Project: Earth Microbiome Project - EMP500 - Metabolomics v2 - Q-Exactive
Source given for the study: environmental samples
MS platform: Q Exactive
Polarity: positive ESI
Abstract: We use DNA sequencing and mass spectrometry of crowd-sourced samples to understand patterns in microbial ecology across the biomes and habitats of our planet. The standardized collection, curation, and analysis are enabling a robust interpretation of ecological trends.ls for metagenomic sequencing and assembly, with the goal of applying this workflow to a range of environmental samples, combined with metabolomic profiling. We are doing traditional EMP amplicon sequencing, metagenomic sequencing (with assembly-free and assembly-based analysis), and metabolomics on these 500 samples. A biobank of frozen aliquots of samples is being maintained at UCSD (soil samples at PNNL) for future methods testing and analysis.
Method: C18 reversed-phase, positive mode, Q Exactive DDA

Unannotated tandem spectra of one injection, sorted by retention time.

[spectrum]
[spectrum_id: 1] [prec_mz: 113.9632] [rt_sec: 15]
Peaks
• (62.0242,39)
• (71.0293,999)
• (72.0809,70)
• (72.9373,502)
• (80.0345,236)
• (89.0166,33)
• (90.9476,251)
• (90.9943,22)
• (97.0758,28)
• (100.0241,61)
• (102.0219,40)
• (108.9582,53)
• (109.0050,66)
• (113.9635,67)

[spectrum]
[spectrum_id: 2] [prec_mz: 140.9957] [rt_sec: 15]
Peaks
• (58.9537,389)
• (74.0964,34)
• (75.0999,143)
• (76.9638,25)
• (80.9479,125)
• (82.0138,136)
• (82.9449,136)
• (99.9797,121)
• (100.0242,724)
• (117.9903,999)
• (118.0347,249)
• (136.0008,768)

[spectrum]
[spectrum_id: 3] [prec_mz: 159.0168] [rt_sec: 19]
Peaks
• (58.9537,101)
• (72.0445,22)
• (83.0605,49)
• (84.0443,24)
• (99.9797,137)
• (113.0708,250)
• (117.0657,24)
• (117.9903,999)
• (136.0008,780)
• (141.0062,33)
• (159.0161,38)

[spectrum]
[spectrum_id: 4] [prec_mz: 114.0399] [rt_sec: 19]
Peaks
• (58.9981,85)
• (71.0293,179)
• (72.9373,91)
• (77.0085,145)
• (80.0344,46)
• (82.0138,188)
• (90.9475,44)
• (91.0239,34)
• (95.0189,35)
• (100.0242,999)
• (114.0399,22)

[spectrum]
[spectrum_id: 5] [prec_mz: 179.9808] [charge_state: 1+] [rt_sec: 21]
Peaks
• (82.0138,138)
• (84.9596,49)
• (100.0242,999)
• (118.0347,421)
• (156.9645,24)
• (174.9754,44)
• (179.9806,384)

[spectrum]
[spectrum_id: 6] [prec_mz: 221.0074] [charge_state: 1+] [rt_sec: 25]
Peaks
• (74.0605,42)
• (82.0141,74)
• (84.9596,73)
• (100.0243,297)
• (118.0348,162)
• (131.0959,38)
• (179.9808,925)
• (197.9916,999)
• (202.9960,118)
• (210.8890,43)

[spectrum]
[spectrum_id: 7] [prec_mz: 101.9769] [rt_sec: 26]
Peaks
• (60.9509,999)
• (60.9957,55)
• (78.9612,46)
• (78.9972,24)
• (79.0060,50)
• (84.0113,37)
• (84.0445,31)
• (84.9596,24)
• (97.0075,202)

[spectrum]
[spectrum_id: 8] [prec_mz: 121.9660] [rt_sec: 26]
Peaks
• (62.9294,720)
• (78.9971,22)
• (80.9396,30)
• (97.0076,143)
• (99.0032,24)
• (103.9555,91)
• (104.0083,20)
• (121.9660,999)

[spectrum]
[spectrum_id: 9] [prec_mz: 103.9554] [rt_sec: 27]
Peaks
• (58.0656,134)
• (60.9869,25)
• (62.9294,999)
• (78.9971,46)
• (97.0076,302)
• (99.0033,24)

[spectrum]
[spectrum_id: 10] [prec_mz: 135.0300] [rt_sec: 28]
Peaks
• (58.9535,317)
• (63.0266,612)
• (73.0285,951)
• (75.9354,480)
• (78.0061,295)
• (93.9016,429)
• (93.9457,372)
• (107.0490,999)

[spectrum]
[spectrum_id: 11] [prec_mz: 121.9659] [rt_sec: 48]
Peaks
• (62.9294,742)
• (78.9971,37)
• (79.0180,16)
• (80.9397,25)
• (97.0075,226)
• (99.0032,37)
• (103.9554,96)
• (104.0083,26)
• (105.0698,15)
• (116.9657,24)
• (120.0233,16)
• (121.9660,999)

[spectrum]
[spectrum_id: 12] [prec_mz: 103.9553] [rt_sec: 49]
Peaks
• (58.0655,291)
• (60.9868,37)
• (62.9294,999)
• (78.9972,67)
• (97.0075,523)
• (99.0030,37)

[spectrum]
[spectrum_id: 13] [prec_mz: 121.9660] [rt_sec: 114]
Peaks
• (60.9867,45)
• (62.9293,716)
• (78.9971,148)
• (79.0179,111)
• (79.1079,42)
• (80.9396,57)
• (80.9449,66)
• (97.0075,984)
• (99.0030,166)
• (103.9557,95)
• (104.0083,121)
• (108.1399,44)
• (116.9658,135)
• (120.0234,42)
• (121.9659,999)

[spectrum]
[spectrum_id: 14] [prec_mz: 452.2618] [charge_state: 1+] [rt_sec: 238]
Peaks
• (57.0870,31)
• (61.9716,34)
• (86.0092,34)
• (167.8026,37)
• (292.0961,42)
• (317.9759,42)
• (349.1983,175)
• (365.1930,999)
• (393.1892,188)
• (426.1763,44)
• (452.2595,219)

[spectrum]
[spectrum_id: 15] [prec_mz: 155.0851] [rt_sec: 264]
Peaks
• (67.0545,32)
• (71.0495,24)
• (72.9373,555)
• (90.9477,235)
• (95.0491,244)
• (97.0648,24)
• (108.9579,39)
• (113.9636,999)
• (127.0752,44)
• (131.9741,458)
• (155.0854,250)

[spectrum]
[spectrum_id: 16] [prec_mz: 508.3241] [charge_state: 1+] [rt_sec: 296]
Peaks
• (108.8513,60)
• (405.2608,199)
• (413.9093,57)
• (421.2560,999)
• (508.3233,127)

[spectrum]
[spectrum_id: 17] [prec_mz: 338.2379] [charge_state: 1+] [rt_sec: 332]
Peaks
• (57.8975,69)
• (138.0139,70)
• (289.9488,72)
• (338.2376,999)

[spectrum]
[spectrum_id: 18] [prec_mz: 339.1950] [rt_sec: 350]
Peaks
• (212.1405,74)
• (339.1949,999)

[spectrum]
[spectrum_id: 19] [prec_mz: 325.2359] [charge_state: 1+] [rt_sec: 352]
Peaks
• (57.0703,54)
• (67.0541,44)
• (69.0700,49)
• (71.0857,71)
• (79.0539,57)
• (81.0698,98)
• (91.0542,55)
• (93.0695,60)
• (95.0854,125)
• (109.1010,49)
• (111.0798,68)
• (121.1003,60)
• (121.1080,47)
• (223.2061,61)
• (307.2253,113)
• (325.2340,999)

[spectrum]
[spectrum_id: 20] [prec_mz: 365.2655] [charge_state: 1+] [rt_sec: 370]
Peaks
• (88.9210,52)
• (321.9156,61)
• (342.1420,113)
• (347.2208,66)
• (365.2660,999)

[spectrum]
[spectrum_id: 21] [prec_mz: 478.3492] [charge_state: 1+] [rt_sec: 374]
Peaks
• (180.1247,57)
• (320.3438,64)
• (375.2877,276)
• (391.2811,999)
• (476.4910,58)
• (478.3524,149)

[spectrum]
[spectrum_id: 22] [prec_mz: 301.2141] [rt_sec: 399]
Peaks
• (133.1015,97)
• (141.8745,66)
• (201.8580,74)
• (255.2100,129)
• (301.2134,999)

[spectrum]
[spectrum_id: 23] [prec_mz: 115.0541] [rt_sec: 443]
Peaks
• (69.0700,50)
• (71.0293,368)
• (72.0274,41)
• (72.9373,110)
• (73.9377,64)
• (74.9377,120)
• (80.0344,61)
• (90.9477,45)
• (91.9481,61)
• (92.9482,87)
• (115.0541,999)

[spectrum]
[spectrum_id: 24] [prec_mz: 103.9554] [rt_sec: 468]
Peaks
• (58.0655,146)
• (60.0812,73)
• (62.9294,999)

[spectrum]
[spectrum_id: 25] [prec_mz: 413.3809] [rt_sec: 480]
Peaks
• (57.0703,253)
• (59.0466,173)
• (69.0701,302)
• (70.9496,193)
• (81.0411,196)
• (81.0699,399)
• (95.0852,372)
• (109.1010,336)
• (123.1171,314)
• (161.1320,243)
• (176.8945,259)
• (395.3677,355)
• (413.3779,999)

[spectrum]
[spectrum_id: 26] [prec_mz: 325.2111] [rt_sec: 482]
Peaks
• (57.0703,407)
• (67.0544,442)
• (81.0699,936)
• (85.0645,623)
• (95.0854,999)
• (107.0621,423)
• (109.1008,606)
• (168.8426,410)
• (190.7903,415)
• (293.2470,832)
• (325.2125,972)

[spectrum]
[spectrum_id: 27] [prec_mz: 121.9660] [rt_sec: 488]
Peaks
• (56.9652,290)
• (62.9293,258)
• (70.0128,192)
• (71.9405,65)
• (79.0179,999)
• (88.0231,477)
• (115.8928,46)
• (121.9660,393)

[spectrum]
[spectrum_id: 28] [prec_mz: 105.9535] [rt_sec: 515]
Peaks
• (59.1747,29)
• (59.6843,35)
• (64.9275,999)
• (65.0262,151)
• (66.0342,93)
• (66.3328,38)
• (85.7321,33)
• (92.3793,34)

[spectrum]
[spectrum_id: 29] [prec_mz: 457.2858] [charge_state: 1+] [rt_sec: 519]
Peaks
• (60.9083,57)
• (155.9421,77)
• (173.9447,67)
• (184.1123,66)
• (289.0967,163)
• (307.1074,70)
• (345.1610,340)
• (401.2225,999)
• (433.1957,78)

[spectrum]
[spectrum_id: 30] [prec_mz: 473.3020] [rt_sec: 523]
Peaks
• (64.9777,319)
• (148.0634,64)
• (200.9514,188)
• (214.8480,69)
• (321.1825,999)
• (339.1928,240)
• (353.9442,75)
• (473.2989,118)
